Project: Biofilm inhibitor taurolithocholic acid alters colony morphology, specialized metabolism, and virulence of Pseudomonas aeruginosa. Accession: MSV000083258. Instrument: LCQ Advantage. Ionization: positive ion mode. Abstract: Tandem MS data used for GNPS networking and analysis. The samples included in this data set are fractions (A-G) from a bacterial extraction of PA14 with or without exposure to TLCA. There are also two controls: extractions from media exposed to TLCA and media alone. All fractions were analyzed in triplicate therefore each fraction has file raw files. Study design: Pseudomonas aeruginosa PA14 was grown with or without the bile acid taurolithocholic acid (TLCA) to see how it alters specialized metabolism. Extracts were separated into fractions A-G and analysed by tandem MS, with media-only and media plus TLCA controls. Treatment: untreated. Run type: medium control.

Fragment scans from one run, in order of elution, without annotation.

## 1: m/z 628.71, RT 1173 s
> 50 %: 385.05; 628.99; 584.94
15–50 %: 546.30; 610.37; 367.78

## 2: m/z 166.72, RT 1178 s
> 50 %: 166.83
15–50 %: 148.63
≤ 15 %: 138.72; 152.40; 134.69; 124.68; 106.74; 83.60; 94.55; 120.86; 119.80; 54.12; 122.86; 78.73; 137.95

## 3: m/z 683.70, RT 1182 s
> 50 %: 428.73
15–50 %: 358.43
≤ 15 %: 354.79; 683.73; 488.68; 284.52; 298.53; 444.69; 357.66; 386.48

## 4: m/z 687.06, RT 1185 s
> 50 %: 430.78; 431.80
15–50 %: 429.78; 686.92; 428.77; 359.80
≤ 15 %: 356.80; 360.61; 361.57; 357.87; 358.73; 668.45; 354.68; 446.68; 445.05; 355.72; 374.22; 284.78; 372.84; 669.62; 445.88; 460.92

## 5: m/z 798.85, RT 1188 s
> 50 %: 708.73; 790.12; 591.69; 665.33; 722.70
15–50 %: 266.69; 652.42; 769.43; 543.15; 754.71; 761.75; 605.21; 426.46
≤ 15 %: 706.86; 710.87; 554.87

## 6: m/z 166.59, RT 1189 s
> 50 %: 166.85; 148.80
15–50 %: 138.85; 122.71
≤ 15 %: 147.79; 134.47; 119.81; 149.77; 120.56; 151.44; 133.54; 104.80; 162.68

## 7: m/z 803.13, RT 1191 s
> 50 %: 412.89; 784.90
15–50 %: 695.43; 699.94; 729.05; 675.76
≤ 15 %: 607.20; 718.56; 542.11; 689.84; 789.61; 740.84; 429.66; 602.89

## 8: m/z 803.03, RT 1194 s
> 50 %: 803.26; 785.06; 756.55; 793.74; 605.98
15–50 %: 758.37; 413.10; 517.73; 750.83; 786.26; 754.56; 491.72; 258.81; 468.89; 515.12; 450.93
≤ 15 %: 742.14; 654.32; 783.72; 563.74; 670.60; 612.00; 381.71

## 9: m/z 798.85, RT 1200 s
> 50 %: 689.78; 780.69; 617.65; 589.84; 658.86
15–50 %: 590.77; 681.31; 473.07; 412.73; 641.97; 798.59; 738.92
≤ 15 %: 766.08; 399.48

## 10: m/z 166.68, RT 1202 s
> 50 %: 166.80; 148.81
≤ 15 %: 120.61; 138.33; 106.86; 152.47; 92.64; 148.06; 149.58; 134.42; 119.47; 104.69; 121.23

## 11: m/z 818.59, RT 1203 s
> 50 %: 792.33; 809.37; 704.84; 789.81; 799.60
15–50 %: 808.62; 606.62; 575.60; 659.12; 282.87; 507.81; 646.75; 558.27; 764.40; 772.29; 660.87
≤ 15 %: 675.17; 634.02; 812.58

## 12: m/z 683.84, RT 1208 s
> 50 %: 428.72
15–50 %: 358.38
≤ 15 %: 683.66; 354.75; 284.61; 372.36

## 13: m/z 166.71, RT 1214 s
> 50 %: 166.82; 148.77
≤ 15 %: 119.77; 138.73; 106.72; 152.32; 149.49; 165.13; 76.56; 104.80

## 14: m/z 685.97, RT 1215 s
> 50 %: 429.80; 428.71
15–50 %: 430.77; 685.88
≤ 15 %: 360.45; 359.54; 354.85; 358.58; 355.82; 445.27; 666.88; 356.87; 668.71; 667.74

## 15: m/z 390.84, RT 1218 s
> 50 %: 148.84; 278.63
15–50 %: 166.65; 260.37
≤ 15 %: 259.31; 112.59

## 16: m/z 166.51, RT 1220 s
> 50 %: 166.83; 148.82
≤ 15 %: 120.74; 119.71; 83.75; 149.71; 138.73; 152.39; 85.75; 162.77; 104.69; 121.68; 134.80; 70.52

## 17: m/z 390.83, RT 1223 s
> 50 %: 148.86; 278.65; 166.66
15–50 %: 260.39
≤ 15 %: 277.95; 112.44; 259.03

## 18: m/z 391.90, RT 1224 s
> 50 %: 278.63; 148.83; 260.46
15–50 %: 166.67
≤ 15 %: 259.53; 112.62; 258.38

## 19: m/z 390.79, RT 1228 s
> 50 %: 148.83; 278.61; 166.67
15–50 %: 260.45
≤ 15 %: 112.51; 259.69; 180.59

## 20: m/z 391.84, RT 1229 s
> 50 %: 278.64; 148.88; 260.28
15–50 %: 166.62
≤ 15 %: 112.52; 279.64; 259.00; 258.15

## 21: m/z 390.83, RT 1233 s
> 50 %: 148.84; 278.65; 166.63
15–50 %: 260.35
≤ 15 %: 112.61; 259.63; 259.01; 277.87; 165.86

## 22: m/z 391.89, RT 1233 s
> 50 %: 278.63; 148.87
15–50 %: 260.45; 166.65
≤ 15 %: 259.74; 112.57; 277.82; 279.75; 258.76

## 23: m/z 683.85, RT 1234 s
> 50 %: 428.75
15–50 %: 358.43
≤ 15 %: 354.81; 683.88; 357.58; 444.61; 428.04; 284.58; 238.52

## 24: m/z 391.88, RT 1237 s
> 50 %: 278.63; 148.87; 260.43
15–50 %: 166.62
≤ 15 %: 259.70; 112.48; 277.94; 258.99; 258.23

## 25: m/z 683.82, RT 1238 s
> 50 %: 428.76
15–50 %: 358.40
≤ 15 %: 354.82; 683.76; 428.08; 224.56; 444.60; 284.39; 372.40

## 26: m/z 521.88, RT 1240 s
> 50 %: 409.66
15–50 %: 395.59
≤ 15 %: 521.89; 351.27; 333.61; 365.11; 408.83; 297.51; 350.04; 394.26; 221.59

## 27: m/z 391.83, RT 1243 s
> 50 %: 278.60; 148.86
15–50 %: 260.45; 166.65
≤ 15 %: 259.81; 112.57; 149.94; 258.86

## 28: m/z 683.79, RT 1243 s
> 50 %: 428.76
15–50 %: 358.51
≤ 15 %: 354.72; 683.83; 357.61; 427.99; 224.76; 460.78; 325.06; 298.44; 267.03

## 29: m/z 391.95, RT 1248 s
> 50 %: 278.62; 148.86
15–50 %: 260.46; 166.69
≤ 15 %: 259.64; 112.55; 277.75; 279.72

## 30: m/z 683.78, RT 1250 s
> 50 %: 428.75
15–50 %: 358.55; 354.79
≤ 15 %: 683.85; 357.89; 428.13; 298.53; 444.66; 460.12; 372.63; 488.66

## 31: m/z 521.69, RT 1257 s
> 50 %: 409.59
15–50 %: 395.66
≤ 15 %: 395.06; 351.21; 522.07; 333.45; 221.69; 239.54; 283.80; 365.02; 381.36; 279.79; 425.43; 502.51

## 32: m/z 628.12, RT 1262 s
> 50 %: 617.75; 628.23; 609.97
15–50 %: 567.50; 490.73; 593.04; 559.72
≤ 15 %: 514.35; 414.96; 497.63

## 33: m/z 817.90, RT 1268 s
> 50 %: 817.76
15–50 %: 692.72; 705.78; 798.75; 687.23; 589.69; 412.87; 787.50
≤ 15 %: 772.53; 745.16; 784.83

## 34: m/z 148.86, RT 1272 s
> 50 %: 148.84
≤ 15 %: 116.52; 130.64; 105.00; 85.43; 134.73; 72.50; 69.61; 92.78; 131.81; 147.15; 120.65

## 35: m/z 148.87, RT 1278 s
> 50 %: 148.89
≤ 15 %: 130.71; 134.49; 131.77; 116.68; 100.39; 61.66; 93.00

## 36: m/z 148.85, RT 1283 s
> 50 %: 148.78
≤ 15 %: 134.58; 116.60; 119.83; 133.06; 72.65; 146.27; 130.71

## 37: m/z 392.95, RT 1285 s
> 50 %: 279.68; 148.88; 166.67
15–50 %: 278.72; 261.45; 260.51; 149.84; 167.64
≤ 15 %: 280.68; 259.55; 112.54; 278.10; 262.52; 168.66; 113.63; 376.26; 180.84; 151.06

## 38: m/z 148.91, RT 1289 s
> 50 %: 148.80
≤ 15 %: 85.67; 72.60; 104.83; 130.77; 133.98

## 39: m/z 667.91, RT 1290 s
> 50 %: 667.87; 531.15; 648.04; 284.09
15–50 %: 651.05; 283.01; 625.78
≤ 15 %: 636.18

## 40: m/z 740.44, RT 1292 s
> 50 %: 583.19; 581.98; 650.87
15–50 %: 729.47; 652.28; 579.97; 695.02; 566.71; 664.59; 626.28; 693.71; 338.01; 723.03
≤ 15 %: 639.51; 678.35; 682.10; 712.13
